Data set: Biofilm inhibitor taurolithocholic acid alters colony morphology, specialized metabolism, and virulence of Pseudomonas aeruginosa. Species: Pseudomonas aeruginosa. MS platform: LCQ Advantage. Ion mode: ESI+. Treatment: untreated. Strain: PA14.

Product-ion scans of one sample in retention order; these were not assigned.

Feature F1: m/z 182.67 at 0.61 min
154.71  100
182.73  16
126.64  15
154.04  6
164.77  6

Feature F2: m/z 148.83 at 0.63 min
148.86  100
72.60  11
112.54  9
120.80  5
129.86  5
61.67  4
130.64  2
104.97  1

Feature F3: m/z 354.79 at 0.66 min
354.95  100
284.61  83
266.85  29
338.49  2

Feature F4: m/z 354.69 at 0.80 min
354.71  100
284.54  92
282.37  11
292.63  9
267.10  4
300.42  2

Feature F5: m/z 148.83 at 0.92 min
148.82  100
120.82  25
130.47  20
72.81  15
106.86  9

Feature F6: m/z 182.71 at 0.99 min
154.64  100
126.54  17
182.75  14
164.74  4
138.47  4

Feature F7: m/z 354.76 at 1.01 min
284.58  100
354.89  84
266.82  17
336.94  4

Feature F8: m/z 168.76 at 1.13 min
150.69  100
122.48  20
106.84  13
94.76  12
140.44  6
132.86  5
168.84  5
104.78  4
125.99  3
105.71  2

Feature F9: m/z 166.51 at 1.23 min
148.60  100
104.82  83
124.47  54
94.96  45
166.37  18
121.02  8

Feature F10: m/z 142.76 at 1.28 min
124.79  100
142.86  39
56.67  37
96.47  20
76.34  20
110.43  14
68.73  13
124.12  9
122.79  5
94.73  5
95.70  5

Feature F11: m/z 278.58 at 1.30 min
148.73  100
204.50  65
109.01  26
218.78  17
203.37  14
222.52  7
166.28  5

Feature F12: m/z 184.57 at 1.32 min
166.78  100
84.75  31
147.79  20
96.24  19
165.88  18
106.61  16
96.88  14
152.86  14
154.33  13
139.74  13
126.43  11
148.91  9
120.73  4
110.79  3
155.89  3

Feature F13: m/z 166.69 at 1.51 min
148.72  100
125.42  19
110.90  18
104.99  17
124.61  11
56.47  9
92.82  8

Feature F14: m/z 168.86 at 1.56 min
150.58  100
122.86  35
112.64  15
168.80  14
140.64  12
82.70  7
106.75  7
96.73  6
95.03  4
124.80  4
105.71  3
136.89  3

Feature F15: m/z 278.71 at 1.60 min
204.48  100
148.73  84
166.41  20
199.96  7

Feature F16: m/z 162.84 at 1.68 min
162.93  100
106.20  35
106.89  34
104.86  19
99.43  17
134.72  15
144.78  9
161.29  6
129.68  5
120.61  3

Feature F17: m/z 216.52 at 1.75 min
198.61  100
127.47  32
142.50  24
98.15  20
154.58  15
216.60  9
183.51  7

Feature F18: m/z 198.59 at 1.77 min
180.76  100
150.79  76
141.08  71
96.74  70
124.99  59
184.44  58
104.46  41
152.65  35
98.42  24
198.79  16
111.76  11
120.65  7
138.73  6

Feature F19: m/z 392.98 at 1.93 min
279.62  100
148.87  81
149.88  60
166.80  60
278.52  52
261.44  35
260.61  20
280.50  12
168.44  10
259.53  10
277.65  6
167.66  3
111.86  3
112.52  2

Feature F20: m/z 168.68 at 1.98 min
150.63  100
105.71  47
132.77  30
124.77  27
108.80  22
151.97  17
106.44  16
168.94  11
123.03  10
107.67  5

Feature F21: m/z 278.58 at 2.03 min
204.36  100
148.77  37
203.32  34
222.78  30
120.85  15
122.97  12
166.20  10
167.94  6

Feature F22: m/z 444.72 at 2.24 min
444.97  100
428.71  90
358.50  47
384.89  25
352.56  22
354.34  21
340.49  14
337.22  12
410.94  12
348.10  10
390.32  9
214.53  6
199.06  5
386.67  5

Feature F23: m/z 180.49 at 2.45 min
162.76  100
161.95  37
148.29  36
149.18  27
134.58  24
144.86  17
133.63  16
165.42  13
150.36  11
122.44  9
180.67  8
138.64  6
125.10  6
104.62  5
163.69  5

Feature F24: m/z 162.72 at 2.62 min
162.80  100
106.64  42
104.70  24
130.55  16
144.65  14
88.74  14
118.65  13
86.72  5
115.54  4
116.64  4
126.48  4
148.28  2
100.21  2

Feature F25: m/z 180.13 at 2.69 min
162.45  100
92.70  23
149.40  18
119.17  14
161.09  13
151.53  10
166.58  6
122.72  5
121.15  5
124.98  5
164.71  5
165.55  4

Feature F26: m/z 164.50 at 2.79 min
164.73  100
150.59  75
149.61  70
133.60  66
132.64  60
131.68  49
120.55  33
117.59  26
136.83  16
119.61  15
147.89  15
116.52  12
130.77  11
107.40  8
138.42  4

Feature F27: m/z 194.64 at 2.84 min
161.65  100
179.48  45
162.71  44
180.28  30
176.68  26
195.03  25
178.87  23
132.87  13
146.56  11
160.98  10
166.56  8
148.55  8
192.76  7
134.73  5
138.93  5
136.97  4
150.61  3
170.49  3

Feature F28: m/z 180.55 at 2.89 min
162.82  100
148.74  53
165.80  51
180.87  40
149.63  24
122.93  23
166.63  19
104.90  9
152.84  8
70.78  8
160.90  7
108.81  7
120.90  5

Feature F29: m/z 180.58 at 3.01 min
162.65  100
171.55  23
104.84  22
180.83  20
148.78  13
166.22  10
147.77  9
150.60  8
122.62  6
165.02  5
96.77  5
134.75  4
170.20  3
136.66  2

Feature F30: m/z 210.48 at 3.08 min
148.81  100
210.35  63
192.87  45
191.84  34
196.65  27
119.90  17
181.43  15
195.91  15
195.00  15
182.60  12
163.79  11
118.49  10
66.53  8
177.67  8
107.78  8
174.90  7
189.79  6
150.51  4

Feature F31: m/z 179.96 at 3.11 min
162.60  100
149.59  59
147.71  48
180.01  31
165.25  27
104.51  15
135.38  14
133.96  12
145.72  9
172.73  8
124.81  8
167.83  6

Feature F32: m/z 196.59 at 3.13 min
163.57  100
181.44  41
164.47  17
196.90  10
178.81  6
186.65  5
168.76  4
160.54  4
180.72  4
182.61  4
176.55  3
128.80  3

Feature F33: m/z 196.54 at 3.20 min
163.61  100
181.31  62
178.79  15
162.55  8
196.87  6
194.42  5
164.39  5
177.48  5
69.84  3
119.49  3
182.56  3
94.64  2
136.92  2

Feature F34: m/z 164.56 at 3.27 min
132.71  100
150.44  78
131.73  49
133.53  29
149.57  27
164.34  26
117.38  25
136.64  21
119.46  20
164.96  18
128.61  12
148.45  11
113.77  11
123.60  10
118.56  9
102.48  7

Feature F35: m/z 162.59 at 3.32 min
162.84  100
145.11  59
106.58  48
104.87  39
116.87  22
134.54  21
160.70  20
130.90  19
115.78  19
118.83  16
149.57  13
148.61  12
72.81  12
130.09  10
133.34  7
126.77  7
127.69  5
88.82  5
147.09  5
100.42  4
131.78  4
159.67  3

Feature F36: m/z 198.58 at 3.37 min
180.85  100
198.91  42
166.61  41
114.04  37
179.40  35
165.52  31
156.93  21
183.63  18
163.64  17
134.84  16
182.85  15
181.76  12
154.61  11
170.98  11
128.49  10
96.88  9
150.63  9
100.64  8
184.63  6
162.67  5
124.48  5

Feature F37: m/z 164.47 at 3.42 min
150.52  100
132.55  96
149.55  52
164.70  52
133.51  51
146.58  39
131.50  24
107.81  18
120.33  14
145.50  14
106.76  12
117.43  8
122.83  5
118.49  5
135.99  5
114.55  4
148.01  4

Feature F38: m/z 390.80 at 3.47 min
148.86  100
278.56  85
166.61  54
260.38  20
112.61  4

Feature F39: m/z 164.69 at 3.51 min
132.64  100
150.55  44
149.85  41
164.87  28
107.60  16
105.22  14
118.76  13
133.64  13
120.34  12
136.87  12
81.95  12
131.39  11
145.93  6
129.81  5
147.81  3
110.69  3
135.74  2
90.69  2
109.05  2

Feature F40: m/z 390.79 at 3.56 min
148.85  100
278.67  69
166.62  56
260.39  21
277.98  6
112.64  6

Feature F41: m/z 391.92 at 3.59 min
148.85  100
278.70  97
166.67  45
260.41  35
259.60  11
277.95  8
279.69  8
180.52  5
165.97  5
112.41  4
150.03  3

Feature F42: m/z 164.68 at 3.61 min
164.77  100
132.67  100
150.57  71
133.51  53
149.47  50
131.62  47
118.80  20
146.61  19
135.99  15
104.87  13
106.89  10
137.72  8
120.66  7
162.62  7
108.08  6
89.83  5
100.80  3
114.63  3

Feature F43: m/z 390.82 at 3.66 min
148.86  100
278.59  71
166.60  52
260.27  13
162.87  2

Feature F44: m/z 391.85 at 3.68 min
148.87  100
278.63  92
166.66  49
260.45  36
279.53  7
259.63  6
258.55  4
149.77  4
277.75  3
112.65  2

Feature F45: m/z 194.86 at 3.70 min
162.63  100
161.57  74
179.41  71
180.34  36
176.77  32
148.75  20
122.77  20
166.69  18
134.72  17
194.73  15
108.62  8
120.84  5
153.75  4

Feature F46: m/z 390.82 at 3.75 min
148.87  100
278.64  74
166.65  65
260.39  19
277.70  4
112.58  3

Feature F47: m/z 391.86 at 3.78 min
148.88  100
278.64  94
166.62  43
260.45  24
259.49  7
279.74  4
149.87  3
112.58  3
277.43  3
148.16  2

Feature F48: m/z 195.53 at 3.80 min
163.64  100
162.69  76
180.31  55
181.38  37
177.49  11
185.51  10
161.84  8
151.28  6
88.67  6
140.45  6
193.48  5
178.97  5
119.66  4
176.39  3
134.55  3
132.77  3

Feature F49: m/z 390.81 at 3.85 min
148.88  100
278.68  74
166.65  46
260.37  16
259.52  3
112.46  3
277.67  3
180.68  2

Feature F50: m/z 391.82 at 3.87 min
278.61  100
148.90  96
166.66  36
260.53  30
259.88  15
112.29  4
279.67  3
149.81  3
261.29  2

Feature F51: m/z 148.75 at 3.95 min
116.43  100
134.31  47
148.85  32
130.60  23
129.73  19
131.27  9
101.65  8
139.95  3
137.24  3
72.83  3
92.64  2

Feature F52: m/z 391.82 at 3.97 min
148.86  100
278.61  99
166.64  52
260.50  27
259.89  13
112.62  6
279.68  5
258.47  3
150.03  2
165.98  2

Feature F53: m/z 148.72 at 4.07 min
116.57  100
148.75  51
134.42  13
72.83  11
115.78  8
121.65  6
130.70  4
120.65  3
129.62  3
133.45  2

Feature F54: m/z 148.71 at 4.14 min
116.47  100
148.92  36
134.53  25
130.59  10
72.58  6
129.53  5
101.80  4
120.68  3
61.80  3
138.73  2
115.12  2

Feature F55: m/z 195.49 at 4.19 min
163.52  100
180.55  60
162.71  57
176.95  27
181.57  24
166.74  13
159.70  10
138.61  10
150.29  8
80.88  7
148.34  3
136.78  3

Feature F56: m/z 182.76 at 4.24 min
154.63  100
182.64  15
126.58  13
164.69  2

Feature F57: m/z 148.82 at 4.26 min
116.56  100
148.84  67
134.43  23
129.78  11
130.58  10
120.77  8
106.75  6
138.56  4
58.73  3
114.86  3
133.75  3
132.10  2

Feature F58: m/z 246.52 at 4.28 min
214.73  100
228.81  77
183.66  77
233.45  71
169.81  64
198.79  63
232.14  59
235.54  43
213.77  39
112.62  38
217.55  37
190.86  13

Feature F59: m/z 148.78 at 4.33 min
116.60  100
148.99  76
134.49  26
138.73  9
130.69  8
78.50  5
92.46  5
101.91  4
129.76  3

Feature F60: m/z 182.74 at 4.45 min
154.67  100
126.57  14
182.76  12
164.66  3

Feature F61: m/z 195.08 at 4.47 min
162.71  100
180.38  62
176.77  24
167.20  19
136.67  16
96.84  10
132.38  10
193.38  9
178.93  6
122.96  6
194.96  5
148.36  4

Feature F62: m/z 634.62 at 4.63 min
430.44  100
566.48  72
498.37  39
588.40  15
362.55  10
634.40  10
294.33  9
226.43  7
605.55  4

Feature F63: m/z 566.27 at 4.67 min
430.51  100
498.33  23
362.45  18
564.49  13
548.93  10
519.47  9
547.66  6
341.77  6
439.00  6
369.57  5
535.64  3
293.88  3
226.70  3
